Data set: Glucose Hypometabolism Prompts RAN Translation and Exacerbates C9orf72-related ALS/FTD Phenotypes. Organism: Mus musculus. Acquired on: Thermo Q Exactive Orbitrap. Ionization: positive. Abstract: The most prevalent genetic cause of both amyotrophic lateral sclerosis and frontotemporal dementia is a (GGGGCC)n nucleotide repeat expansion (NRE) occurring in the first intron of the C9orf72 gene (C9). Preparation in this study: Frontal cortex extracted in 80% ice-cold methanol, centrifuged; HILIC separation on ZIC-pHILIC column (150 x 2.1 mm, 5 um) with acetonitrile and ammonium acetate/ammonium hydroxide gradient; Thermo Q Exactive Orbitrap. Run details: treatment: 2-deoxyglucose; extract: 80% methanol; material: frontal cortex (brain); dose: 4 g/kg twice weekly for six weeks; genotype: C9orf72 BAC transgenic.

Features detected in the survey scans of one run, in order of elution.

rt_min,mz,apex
9.56,131.081,1.2e5
9.60,72.055,3.2e5
9.62,547.265,5.0e5
9.62,809.402,4.5e5
9.62,87.078,3.9e5
9.62,679.335,2.1e5
9.62,191.102,1.8e5
9.64,115.050,5.2e5
9.64,122.096,1.2e5
9.64,853.457,9.8e4
9.66,798.412,1.5e5
9.66,177.074,9.6e4
9.68,678.334,5.0e5
9.68,72.055,3.4e5
9.68,918.488,3.3e5
9.68,263.164,2.9e5
9.68,271.070,2.8e5
9.68,230.044,1.7e5
9.70,852.955,2.0e5
9.72,255.144,2.3e5
9.72,548.267,6.3e4
9.74,132.106,2.7e5
9.74,249.155,2.5e5
9.74,245.135,1.7e5
9.74,87.055,5.0e4
9.76,132.063,4.4e5
9.76,84.063,2.0e5
9.76,124.039,1.1e5
9.76,124.075,9.6e4
9.78,132.116,4.9e5
9.78,132.052,2.9e5
9.80,115.063,2.0e5
9.82,72.055,2.1e5
9.82,124.058,1.3e5
9.82,223.058,1.1e5
9.82,140.001,1.1e5
9.82,385.228,4.7e4
9.84,163.071,1.1e5
9.86,87.078,2.5e5
9.86,186.105,2.3e5
9.88,343.163,5.6e5
9.88,131.081,5.5e5
9.88,141.998,1.4e5
9.88,327.006,1.4e5
9.90,127.061,1.0e5
9.90,72.081,8.6e4
9.90,120.080,7.6e4
9.90,285.082,4.1e4
9.92,277.161,3.1e5
9.92,74.060,3.1e5
9.92,126.103,2.1e5
9.92,287.145,1.6e5
9.92,176.040,1.3e5
9.92,206.077,8.8e4
9.94,162.112,2.7e5
9.94,132.118,1.4e5
9.94,126.127,1.2e5
9.94,158.117,1.1e5
9.94,372.222,8.8e4
9.96,132.038,3.0e5
9.96,160.107,2.9e5
9.96,133.061,2.8e5
9.96,235.024,1.8e5
9.96,164.029,1.6e5
9.96,102.066,1.1e5
9.96,167.081,1.0e5
9.96,120.101,9.6e4
9.96,536.163,8.3e4
9.96,199.180,7.1e4
9.96,191.163,6.8e4
9.96,113.107,6.3e4
9.96,82.048,6.0e4
9.98,236.112,1.9e5
9.98,210.053,1.6e5
9.98,237.022,9.7e4
9.98,129.102,8.8e4
9.98,323.956,7.9e4
9.98,182.081,6.1e4
9.98,185.021,4.6e4
10.00,178.058,4.0e5
10.00,168.076,1.5e5
10.00,165.050,1.4e5
10.00,200.040,1.0e5
10.00,127.061,8.7e4
10.00,217.014,7.1e4
10.00,100.112,7.0e4
10.00,370.195,6.7e4
10.00,114.055,5.9e4
10.00,94.052,5.9e4
10.02,155.053,2.8e5
10.02,200.022,1.4e5
10.02,122.081,1.2e5
10.02,182.031,1.1e5
10.02,101.071,1.1e5
10.02,229.129,6.1e4
10.02,125.107,6.0e4
10.02,325.954,5.0e4
10.04,105.042,3.4e5
10.04,302.086,1.8e5
10.04,227.085,1.8e5
